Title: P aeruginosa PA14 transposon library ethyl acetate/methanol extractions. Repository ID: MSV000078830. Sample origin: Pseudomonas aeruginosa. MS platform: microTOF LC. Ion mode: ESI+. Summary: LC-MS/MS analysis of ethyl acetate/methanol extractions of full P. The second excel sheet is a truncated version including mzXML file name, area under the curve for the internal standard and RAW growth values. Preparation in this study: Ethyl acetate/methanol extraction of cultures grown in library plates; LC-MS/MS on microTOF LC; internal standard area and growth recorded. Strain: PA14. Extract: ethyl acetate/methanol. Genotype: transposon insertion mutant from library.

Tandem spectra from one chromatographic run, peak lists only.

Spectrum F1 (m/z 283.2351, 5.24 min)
123.0390 ... 18
146.0629 ... 18
147.0737 ... 30
151.0345 ... 18
175.0679 ... 28
186.0619 ... 100
188.0735 ... 16
189.0670 ... 18
199.0586 ... 13
200.0727 ... 17
201.0837 ... 15
202.0882 ... 33
214.0856 ... 13
216.1422 ... 16
226.1268 ... 17
230.1366 ... 14
245.1184 ... 16
247.1383 ... 15

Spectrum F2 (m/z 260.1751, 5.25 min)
146.0608 ... 39
148.0881 ... 37
159.0709 ... 54
162.0538 ... 35
175.0687 ... 100
176.0684 ... 46
184.0786 ... 19
186.0570 ... 24
187.0741 ... 22
188.0739 ... 46
189.0846 ... 28
220.1242 ... 24
244.1315 ... 31

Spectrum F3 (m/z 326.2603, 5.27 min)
159.0710 ... 36
160.0755 ... 11
172.0788 ... 100
173.0844 ... 20
183.0708 ... 6
184.0788 ... 30
185.0865 ... 10
186.0927 ... 12
198.0941 ... 29
199.1010 ... 7
200.1063 ... 3
210.0933 ... 3
212.1098 ... 4
225.1193 ... 5
324.2357 ... 93

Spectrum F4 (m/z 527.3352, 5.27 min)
161.0170 ... 4
169.0468 ... 3
185.0137 ... 5
187.0591 ... 10
203.0334 ... 3
207.0199 ... 3
211.1345 ... 65
212.1286 ... 4
213.1464 ... 5
229.1321 ... 4
282.1880 ... 4
305.1253 ... 6
357.1911 ... 100
358.1897 ... 15
381.2643 ... 73
382.2662 ... 27
411.2077 ... 5
415.2265 ... 4

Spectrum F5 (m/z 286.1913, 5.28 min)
130.0652 ... 6
146.0592 ... 13
147.0708 ... 13
161.0493 ... 4
174.0620 ... 8
175.0656 ... 95
176.0710 ... 9
186.0569 ... 100
187.0632 ... 14
188.0749 ... 15
189.0846 ... 7
192.0674 ... 4
199.0642 ... 9
200.0727 ... 7
214.0950 ... 9
229.1997 ... 5
239.0592 ... 7
247.1417 ... 5

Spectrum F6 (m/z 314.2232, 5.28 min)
146.0589 ... 33
147.0684 ... 22
162.0653 ... 18
170.0688 ... 16
172.0809 ... 26
174.0561 ... 31
175.0654 ... 100
184.0699 ... 16
186.0573 ... 47
187.0612 ... 24
188.0704 ... 95
200.1039 ... 19
212.0698 ... 28
227.1021 ... 27
242.1240 ... 31
245.1232 ... 28
272.2026 ... 23
312.2136 ... 51

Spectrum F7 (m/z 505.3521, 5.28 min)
93.0719 ... 3
95.0870 ... 3
97.0671 ... 5
111.1211 ... 4
135.1194 ... 23
153.1309 ... 100
154.1319 ... 10
171.1416 ... 47
172.1464 ... 4

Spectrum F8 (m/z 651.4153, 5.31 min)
83.0517 ... 8
85.0324 ... 17
87.0332 ... 10
107.0912 ... 9
109.1057 ... 8
129.0598 ... 7
135.1194 ... 22
136.1282 ... 8
153.1305 ... 63
171.0668 ... 11
171.1399 ... 100
189.1513 ... 13
201.0748 ... 9
257.1025 ... 12
275.1204 ... 9
293.1300 ... 20
362.7333 ... 7
420.2791 ... 8

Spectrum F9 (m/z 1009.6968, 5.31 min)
129.0576 ... 4
135.1192 ... 8
147.0679 ... 4
153.1304 ... 44
154.1328 ... 5
171.1420 ... 100
172.1439 ... 12
189.1522 ... 30
190.1542 ... 5
239.0956 ... 4
257.1050 ... 4
275.1160 ... 4
293.1245 ... 11
341.2719 ... 12
342.2746 ... 3
359.2810 ... 13
360.2845 ... 4

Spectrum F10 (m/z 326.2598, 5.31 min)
130.0580 ... 14
146.0322 ... 28
155.0718 ... 15
159.0722 ... 72
160.0767 ... 14
172.0778 ... 100
173.0838 ... 45
174.0494 ... 14
180.0815 ... 14
184.0817 ... 28
186.0702 ... 13
188.0677 ... 16
190.0237 ... 15
198.0994 ... 14
199.0722 ... 16
200.1132 ... 16
206.0307 ... 13
324.2378 ... 32

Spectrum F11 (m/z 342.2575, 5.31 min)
120.0597 ... 8
146.0707 ... 8
158.0628 ... 20
159.0710 ... 100
160.0722 ... 14
172.0776 ... 73
173.0784 ... 9
175.0736 ... 14
176.0718 ... 10
184.0772 ... 15
199.1028 ... 7
202.0883 ... 8
230.1174 ... 9
240.1347 ... 7
244.1355 ... 15
324.2352 ... 21
325.2403 ... 10
340.2306 ... 10

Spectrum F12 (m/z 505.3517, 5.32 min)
93.0727 ... 3
95.0873 ... 4
97.0669 ... 6
107.0890 ... 5
111.1159 ... 5
135.1194 ... 27
153.1305 ... 100
154.1328 ... 10
171.1414 ... 59
172.1431 ... 4

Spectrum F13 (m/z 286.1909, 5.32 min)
81.0369 ... 9
95.0873 ... 9
101.0129 ... 8
121.0885 ... 7
146.0646 ... 25
147.0676 ... 9
175.0676 ... 72
186.0587 ... 100
187.0607 ... 13
188.0702 ... 23
189.0847 ... 22
200.0786 ... 14
202.0876 ... 26
205.1260 ... 8
214.0887 ... 8
247.1485 ... 10
249.1365 ... 8
270.1559 ... 9

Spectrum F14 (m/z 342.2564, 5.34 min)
158.0619 ... 8
159.0721 ... 100
160.0718 ... 6
162.0561 ... 15
163.0654 ... 6
172.0781 ... 56
173.0900 ... 6
175.0654 ... 16
176.0749 ... 13
186.0955 ... 23
187.1000 ... 6
188.0734 ... 12
198.0935 ... 18
200.1138 ... 14
215.1311 ... 7
228.1359 ... 8
230.1193 ... 9
324.2389 ... 20

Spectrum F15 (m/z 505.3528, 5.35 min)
69.0681 ... 7
97.0667 ... 10
109.1082 ... 3
111.1200 ... 10
112.1219 ... 3
133.0991 ... 3
135.1195 ... 67
143.1081 ... 3
153.1295 ... 100
154.1317 ... 17
165.0942 ... 3
171.1402 ... 35
172.1455 ... 9
175.0680 ... 4
181.1584 ... 4
199.1718 ... 6
299.1708 ... 3
362.8660 ... 5

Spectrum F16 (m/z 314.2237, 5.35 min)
146.0664 ... 23
160.0718 ... 8
167.0326 ... 9
170.0961 ... 19
171.1034 ... 17
172.0764 ... 22
174.0603 ... 24
175.0653 ... 100
176.0730 ... 9
184.0759 ... 12
186.0564 ... 58
188.0742 ... 54
198.1064 ... 10
199.0703 ... 13
207.0562 ... 9
226.0887 ... 12
267.0008 ... 9
312.2285 ... 24

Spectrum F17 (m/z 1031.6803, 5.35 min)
171.1412 ... 8
212.1406 ... 3
275.1122 ... 4
357.1869 ... 13
381.2671 ... 9
527.3196 ... 100
528.3204 ... 44
529.3220 ... 8

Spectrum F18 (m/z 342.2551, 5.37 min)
158.0636 ... 52
159.0686 ... 100
160.0716 ... 23
172.0784 ... 59
174.0572 ... 38
175.0650 ... 65
176.0643 ... 25
184.0953 ... 20
186.0862 ... 42
200.0721 ... 43
202.0967 ... 21
215.0747 ... 25
226.1503 ... 30
240.1437 ... 20
257.1673 ... 24
324.2326 ... 45
325.2365 ... 25
336.8446 ... 32

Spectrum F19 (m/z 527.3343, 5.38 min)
153.1346 ... 28
161.1237 ... 34
187.0581 ... 44
211.1321 ... 37
242.1530 ... 31
262.1588 ... 23
269.1712 ... 26
270.1899 ... 23
286.1842 ... 23
301.1360 ... 26
343.1676 ... 25
357.1889 ... 70
368.2765 ... 30
381.2615 ... 100
382.2578 ... 30
440.2401 ... 28
440.4541 ... 26
454.2448 ... 24

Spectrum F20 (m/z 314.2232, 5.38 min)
120.0449 ... 27
130.0648 ... 12
146.0621 ... 32
147.0680 ... 38
159.0724 ... 23
170.0900 ... 16
174.0572 ... 13
175.0659 ... 100
176.0672 ... 36
186.0598 ... 51
188.0735 ... 63
189.0780 ... 12
196.0803 ... 16
198.0936 ... 23
202.0876 ... 18
207.9649 ... 13
217.0328 ... 15
312.2301 ... 89

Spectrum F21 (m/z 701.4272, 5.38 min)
169.0547 ... 10
203.0220 ... 7
211.1334 ... 18
315.1104 ... 41
316.1119 ... 13
333.1211 ... 12
334.1244 ... 11
357.1895 ... 16
391.1519 ... 7
395.2343 ... 7
409.2939 ... 100
410.2866 ... 8
503.2559 ... 16
504.2509 ... 17
505.2533 ... 7
531.2626 ... 7
555.3446 ... 23
556.3505 ... 10

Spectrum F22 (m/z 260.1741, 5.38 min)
146.0599 ... 9
147.0774 ... 7
162.0615 ... 9
172.0951 ... 10
174.0657 ... 13
175.0634 ... 100
176.0694 ... 9
188.0712 ... 20
189.0952 ... 10
190.0845 ... 31
201.1102 ... 7
258.1680 ... 18

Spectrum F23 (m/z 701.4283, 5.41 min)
85.0262 ... 6
169.0401 ... 5
187.0561 ... 5
211.1373 ... 10
315.1071 ... 100
316.1085 ... 6
317.1151 ... 10
333.1170 ... 13
357.1963 ... 18
385.2256 ... 11
409.2916 ... 87
410.2940 ... 17
419.2135 ... 9
503.2470 ... 18
555.3477 ... 39
556.3543 ... 6
557.3610 ... 8
629.2760 ... 6

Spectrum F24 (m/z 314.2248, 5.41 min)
146.0625 ... 38
147.0626 ... 11
154.0648 ... 15
158.0619 ... 11
159.0673 ... 19
174.0574 ... 15
175.0647 ... 100
176.0618 ... 14
185.0999 ... 9
186.0571 ... 58
187.0561 ... 24
188.0708 ... 62
202.0925 ... 12
213.0790 ... 10
214.0990 ... 11
254.1303 ... 10
296.3109 ... 10
312.2084 ... 25

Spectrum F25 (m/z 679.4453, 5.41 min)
85.0314 ... 8
111.0471 ... 9
129.0581 ... 7
135.1195 ... 19
147.0665 ... 9
153.1287 ... 57
154.1303 ... 7
163.1494 ... 42
164.1570 ... 7
171.1403 ... 60
181.1600 ... 100
182.1622 ... 8
189.1496 ... 8
199.1712 ... 80
200.1756 ... 10
239.0904 ... 10
275.1127 ... 15
293.1258 ... 13

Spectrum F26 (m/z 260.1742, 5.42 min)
130.0648 ... 20
135.0472 ... 12
147.0708 ... 33
148.0644 ... 18
159.0705 ... 16
161.0488 ... 12
175.0653 ... 100
176.0643 ... 33
177.0637 ... 21
184.0780 ... 18
186.0637 ... 18
188.0737 ... 36
201.0831 ... 13
242.1629 ... 20
258.1432 ... 23

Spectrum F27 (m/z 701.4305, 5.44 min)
147.0707 ... 7
169.0543 ... 5
203.0219 ... 9
211.1339 ... 26
239.1668 ... 8
245.0300 ... 8
315.1053 ... 100
316.1081 ... 6
317.1150 ... 11
333.1181 ... 24
357.1859 ... 7
409.1786 ... 5
409.2917 ... 83
410.2923 ... 23
503.2471 ... 26
531.2800 ... 9
537.2346 ... 7
555.3452 ... 20

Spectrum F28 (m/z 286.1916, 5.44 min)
95.0869 ... 5
104.0587 ... 5
146.0620 ... 13
147.0682 ... 10
159.0731 ... 12
160.0460 ... 5
174.0578 ... 13
175.0666 ... 100
176.0720 ... 13
183.0590 ... 4
186.0590 ... 73
187.0590 ... 4
188.0744 ... 13
198.0918 ... 6
201.0817 ... 8
202.0882 ... 24
242.1331 ... 4
244.1450 ... 7

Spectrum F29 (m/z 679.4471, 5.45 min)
85.0317 ... 8
95.0887 ... 10
111.0495 ... 11
135.1186 ... 16
153.0573 ... 10
153.1305 ... 79
154.1334 ... 10
163.1514 ... 41
164.1543 ... 8
171.0704 ... 11
171.1409 ... 56
172.1458 ... 10
181.1615 ... 100
199.1734 ... 91
200.1754 ... 9
217.1797 ... 10
275.1201 ... 9
293.1214 ... 13

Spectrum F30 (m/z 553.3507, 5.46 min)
126.0188 ... 8
169.0499 ... 12
172.0783 ... 10
181.1581 ... 10
187.0648 ... 14
198.1061 ... 8
211.1345 ... 92
239.1668 ... 17
312.1855 ... 10
328.2781 ... 9
357.1901 ... 85
358.1968 ... 10
407.2769 ... 100
408.2818 ... 22
409.2882 ... 28
410.2867 ... 9
423.2358 ... 9
449.2728 ... 10

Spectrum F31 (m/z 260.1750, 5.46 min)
144.0818 ... 15
146.0601 ... 46
147.0674 ... 36
156.0808 ... 11
159.0689 ... 16
162.0452 ... 14
168.0802 ... 10
175.0697 ... 100
184.1039 ... 13
187.0648 ... 13
188.0728 ... 29
198.0935 ... 21
202.0835 ... 17
215.0746 ... 17
216.1416 ... 13
241.2017 ... 19
243.1557 ... 16
245.1077 ... 12

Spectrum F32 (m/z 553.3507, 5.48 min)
87.0422 ... 7
111.1185 ... 6
116.9855 ... 7
169.0509 ... 9
185.1000 ... 7
187.0562 ... 14
211.1328 ... 99
212.1368 ... 15
229.1316 ... 7
242.1532 ... 6
286.1736 ... 6
313.1325 ... 6
357.1906 ... 100
358.1988 ... 8
407.2807 ... 98
408.2831 ... 14
409.2992 ... 25
424.2464 ... 6

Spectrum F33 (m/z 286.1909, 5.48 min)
119.0767 ... 8
130.0721 ... 9
146.0619 ... 8
147.0710 ... 9
159.0653 ... 15
172.0701 ... 9
174.0573 ... 24
175.0652 ... 76
176.0698 ... 8
186.0576 ... 100
187.0510 ... 12
188.0748 ... 9
189.0754 ... 10
198.0891 ... 8
199.1087 ... 6
200.0715 ... 9
202.0902 ... 18
284.3328 ... 7

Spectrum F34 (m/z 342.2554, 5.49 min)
132.0495 ... 25
158.0582 ... 18
159.0705 ... 16
162.0454 ... 21
172.0756 ... 21
173.0749 ... 23
175.0669 ... 100
184.0781 ... 24
186.0986 ... 17
188.0723 ... 21
198.0974 ... 39
200.1083 ... 26
201.0832 ... 18
240.1142 ... 21
242.1532 ... 25
257.1776 ... 19
259.7702 ... 20
292.1565 ... 22

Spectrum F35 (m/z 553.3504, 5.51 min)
187.0618 ... 19
211.1339 ... 100
229.1172 ... 9
234.0592 ... 6
237.1507 ... 8
238.1530 ... 11
239.1685 ... 13
286.1832 ... 19
297.2116 ... 6
298.2564 ... 6
305.1314 ... 10
357.1917 ... 63
358.1937 ... 21
407.2816 ... 96
408.2805 ... 18
409.2920 ... 12
426.2183 ... 6
465.2331 ... 6

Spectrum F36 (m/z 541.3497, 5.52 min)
85.0263 ... 13
187.0613 ... 21
211.1331 ... 32
225.1463 ... 33
258.1459 ... 12
268.1685 ... 12
288.1869 ... 13
313.0940 ... 19
357.2010 ... 36
358.1908 ... 16
371.2021 ... 25
385.2125 ... 11
395.2772 ... 100
396.2893 ... 16
397.2819 ... 13
442.8255 ... 12
521.3984 ... 12
539.3555 ... 14

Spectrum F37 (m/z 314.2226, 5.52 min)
146.0627 ... 48
147.0707 ... 28
159.0753 ... 41
160.0799 ... 20
162.0536 ... 19
164.9877 ... 20
174.0603 ... 23
175.0648 ... 100
176.0713 ... 36
185.0703 ... 18
186.0597 ... 98
188.0696 ... 84
199.0729 ... 22
202.0931 ... 18
216.0991 ... 25
230.1362 ... 19
297.3435 ... 20
312.2190 ... 23

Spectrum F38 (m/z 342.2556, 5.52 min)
146.0627 ... 35
147.0735 ... 23
156.0811 ... 28
166.0620 ... 20
169.0901 ... 30
172.0869 ... 34
174.0574 ... 20
175.0664 ... 99
185.0944 ... 20
186.0851 ... 33
188.0748 ... 32
197.0814 ... 23
198.0938 ... 39
200.1264 ... 21
202.0879 ... 20
212.1127 ... 43
282.1340 ... 23
340.2421 ... 100

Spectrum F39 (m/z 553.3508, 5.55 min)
147.0812 ... 10
163.0585 ... 12
182.1548 ... 10
185.0803 ... 10
211.1327 ... 98
212.1393 ... 25
219.1319 ... 11
237.1500 ... 21
269.1609 ... 10
310.2182 ... 10
313.1224 ... 10
319.1503 ... 17
339.1573 ... 10
357.1899 ... 100
358.1937 ... 19
407.2813 ... 96
408.2764 ... 26
409.2929 ... 44

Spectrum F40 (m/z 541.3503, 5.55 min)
71.0489 ... 9
170.0445 ... 8
186.1508 ... 10
210.0982 ... 8
211.1340 ... 40
212.1377 ... 11
225.1466 ... 19
272.1764 ... 7
277.1930 ... 8
279.1335 ... 7
287.1665 ... 8
331.1458 ... 11
357.1909 ... 52
358.1944 ... 15
371.2083 ... 30
395.2777 ... 100
396.2824 ... 9
509.3117 ... 8

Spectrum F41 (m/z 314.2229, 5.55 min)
81.0711 ... 14
107.0843 ... 14
146.0654 ... 12
147.0706 ... 15
174.0558 ... 59
175.0663 ... 100
176.0676 ... 23
186.0568 ... 84
187.0880 ... 23
188.0693 ... 52
189.0810 ... 23
198.0579 ... 11
199.1537 ... 15
210.1156 ... 14
216.1043 ... 15
249.1660 ... 12
265.1085 ... 12
296.2124 ... 13

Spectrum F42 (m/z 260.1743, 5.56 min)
146.0644 ... 35
147.0808 ... 17
160.0717 ... 27
162.0571 ... 24
169.0900 ... 23
171.0266 ... 20
174.0658 ... 26
175.0646 ... 100
200.1264 ... 18
222.1236 ... 25
242.1532 ... 17
245.1080 ... 23
258.1422 ... 29

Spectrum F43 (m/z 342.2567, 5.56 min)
143.0815 ... 32
144.0820 ... 21
146.0652 ... 31
159.0733 ... 22
162.0616 ... 22
175.0669 ... 91
176.0645 ... 22
183.0764 ... 22
186.0572 ... 100
188.0689 ... 92
189.0754 ... 23
214.0852 ... 23
226.0930 ... 30
287.1881 ... 21
300.1858 ... 25
325.3402 ... 23
326.2031 ... 28
340.2408 ... 56

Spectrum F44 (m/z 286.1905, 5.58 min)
128.0664 ... 5
146.0585 ... 5
158.0599 ... 9
159.0693 ... 14
162.0536 ... 9
174.0570 ... 18
175.0661 ... 63
176.0729 ... 16
184.0735 ... 4
185.0871 ... 4
186.0569 ... 100
187.0566 ... 18
188.0732 ... 28
189.0834 ... 8
199.0639 ... 5
200.0771 ... 12
201.0769 ... 6
243.1362 ... 6

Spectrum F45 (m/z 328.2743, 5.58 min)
152.0150 ... 4
159.0737 ... 27
160.0714 ... 6
166.9997 ... 5
168.0813 ... 6
172.0800 ... 28
173.0805 ... 4
184.0787 ... 44
185.0846 ... 35
186.0831 ... 8
187.0651 ... 4
198.0877 ... 4
221.0842 ... 5
235.1037 ... 4
245.1081 ... 4
246.0970 ... 5
287.1019 ... 4
326.2502 ... 100

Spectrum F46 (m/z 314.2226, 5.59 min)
72.0788 ... 25
118.0704 ... 29
133.0550 ... 27
147.0711 ... 19
170.0612 ... 22
172.0535 ... 23
175.0649 ... 100
176.0696 ... 21
184.0819 ... 22
186.0678 ... 40
188.0738 ... 68
198.1208 ... 24
201.0743 ... 19
235.1037 ... 19
254.0900 ... 17
286.1846 ... 30
297.3325 ... 17
312.2012 ... 40

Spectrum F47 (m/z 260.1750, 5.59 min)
119.0768 ... 15
147.0696 ... 36
160.0718 ... 18
162.0571 ... 20
172.0702 ... 20
174.0491 ... 24
175.0621 ... 100
176.0717 ... 26
186.0904 ... 16
187.0651 ... 22
188.0690 ... 24
189.0405 ... 30
189.1369 ... 15
201.1015 ... 21
202.0879 ... 16
210.9355 ... 17
258.1498 ... 14

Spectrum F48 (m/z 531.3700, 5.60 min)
81.0687 ... 6
93.0728 ... 6
95.0869 ... 19
109.0695 ... 5
111.1175 ... 11
135.1196 ... 50
137.1363 ... 38
153.1305 ... 100
154.1324 ... 5
155.1422 ... 6
161.1354 ... 37
162.1414 ... 8
163.1540 ... 9
171.1392 ... 32
179.1468 ... 41
181.1604 ... 7
189.1436 ... 6
197.1558 ... 6

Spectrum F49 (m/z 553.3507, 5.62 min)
169.0457 ... 14
185.0396 ... 4
187.0583 ... 18
211.1328 ... 100
212.1392 ... 12
286.1848 ... 7
313.0998 ... 13
314.1008 ... 5
316.1404 ... 4
331.1375 ... 5
357.1920 ... 86
358.1954 ... 11
383.2139 ... 11
407.2770 ... 98
408.2793 ... 19
409.2904 ... 17
459.2586 ... 5
501.5647 ... 5

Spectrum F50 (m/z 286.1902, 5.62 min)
131.0701 ... 8
146.0635 ... 32
147.0688 ... 16
159.0735 ... 33
172.0787 ... 12
175.0654 ... 100
176.0647 ... 9
186.0591 ... 80
187.0613 ... 8
188.0750 ... 29
189.0819 ... 8
198.0869 ... 8
199.1000 ... 11
200.0768 ... 21
201.0745 ... 17
202.0880 ... 32
214.0948 ... 7
268.1583 ... 8

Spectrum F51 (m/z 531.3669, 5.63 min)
81.0731 ... 8
95.0880 ... 12
97.0642 ... 8
97.1052 ... 13
109.0999 ... 8
119.0863 ... 8
135.1201 ... 35
137.1325 ... 33
153.1300 ... 100
154.1329 ... 9
155.1449 ... 9
161.1343 ... 33
163.1480 ... 20
171.1394 ... 41
179.1448 ... 33
181.1634 ... 23
199.1701 ... 14
511.3311 ... 9

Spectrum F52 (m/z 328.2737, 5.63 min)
88.0262 ... 5
159.0724 ... 17
160.0800 ... 5
172.0770 ... 20
175.0934 ... 6
177.0132 ... 5
184.0741 ... 20
185.0850 ... 21
186.0938 ... 9
198.0997 ... 6
203.0950 ... 6
227.1007 ... 12
259.1135 ... 6
263.0805 ... 6
289.1252 ... 6
293.1321 ... 5
325.2602 ... 7
326.2497 ... 100

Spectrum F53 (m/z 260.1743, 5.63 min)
118.0705 ... 12
133.0501 ... 15
147.0771 ... 17
154.0731 ... 13
159.0717 ... 13
173.0835 ... 15
175.0658 ... 100
186.0641 ... 10
187.0565 ... 12
188.0737 ... 26
189.0757 ... 18
209.0883 ... 11
258.1500 ... 12

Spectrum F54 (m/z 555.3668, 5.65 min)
187.0562 ... 12
211.1308 ... 91
237.1493 ... 22
239.1620 ... 15
270.1887 ... 20
296.2013 ... 14
313.1016 ... 11
357.1916 ... 100
358.1998 ... 17
383.2031 ... 18
385.2162 ... 30
386.2342 ... 12
407.2812 ... 19
408.2766 ... 11
409.2922 ... 76
410.2962 ... 15
411.2947 ... 11
553.3363 ... 87

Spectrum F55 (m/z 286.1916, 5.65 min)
125.8615 ... 8
130.0842 ... 7
146.0625 ... 11
147.0685 ... 27
170.0610 ... 7
172.0784 ... 12
174.0555 ... 11
175.0642 ... 93
184.0694 ... 10
186.0591 ... 100
187.0603 ... 7
188.0746 ... 30
199.0997 ... 16
201.0803 ... 17
202.0870 ... 9
214.1224 ... 6
216.1042 ... 6
261.1073 ... 7

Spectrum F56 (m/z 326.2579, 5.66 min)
101.0318 ... 9
115.0016 ... 10
158.0620 ... 10
159.0736 ... 32
160.0675 ... 11
168.0813 ... 10
172.0743 ... 19
173.0894 ... 16
184.0780 ... 100
185.0821 ... 58
186.0925 ... 31
187.0911 ... 10
188.1212 ... 20
198.0993 ... 16
226.0641 ... 12
255.1447 ... 12
273.1385 ... 14
324.2258 ... 22

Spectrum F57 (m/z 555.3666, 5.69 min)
163.1508 ... 6
187.0628 ... 8
211.1310 ... 76
212.1332 ... 10
237.1507 ... 8
239.1655 ... 43
269.1714 ... 9
323.1253 ... 7
339.1809 ... 6
357.1898 ... 63
358.1922 ... 14
385.2212 ... 20
386.2348 ... 7
409.2923 ... 100
410.2954 ... 26
413.2342 ... 7
437.2240 ... 8
553.3489 ... 7

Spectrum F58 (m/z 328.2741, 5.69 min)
124.0732 ... 4
136.0789 ... 3
159.0685 ... 19
160.0745 ... 4
161.0167 ... 3
172.0803 ... 27
173.0859 ... 8
184.0776 ... 32
185.0875 ... 14
186.0955 ... 9
198.0938 ... 7
231.0999 ... 5
242.1632 ... 3
273.1443 ... 3
326.2495 ... 100

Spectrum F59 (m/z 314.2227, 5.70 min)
146.0586 ... 28
147.0782 ... 30
153.9998 ... 22
159.0734 ... 24
172.0702 ... 27
175.0672 ... 100
176.0645 ... 32
182.0688 ... 30
184.0782 ... 46
186.0608 ... 23
188.0730 ... 57
196.0805 ... 25
198.0938 ... 75
199.0908 ... 29
200.0813 ... 31
202.0878 ... 24
202.1603 ... 38
312.3661 ... 35

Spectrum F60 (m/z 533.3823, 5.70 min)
83.0882 ... 12
85.0313 ... 9
93.0717 ... 7
95.0868 ... 5
97.1017 ... 8
121.1023 ... 12
125.0977 ... 6
135.1176 ... 28
143.1120 ... 8
153.1298 ... 100
154.1256 ... 7
163.1511 ... 66
164.1534 ... 12
171.1396 ... 46
172.1403 ... 7
181.1603 ... 97
182.1642 ... 9
199.1718 ... 51
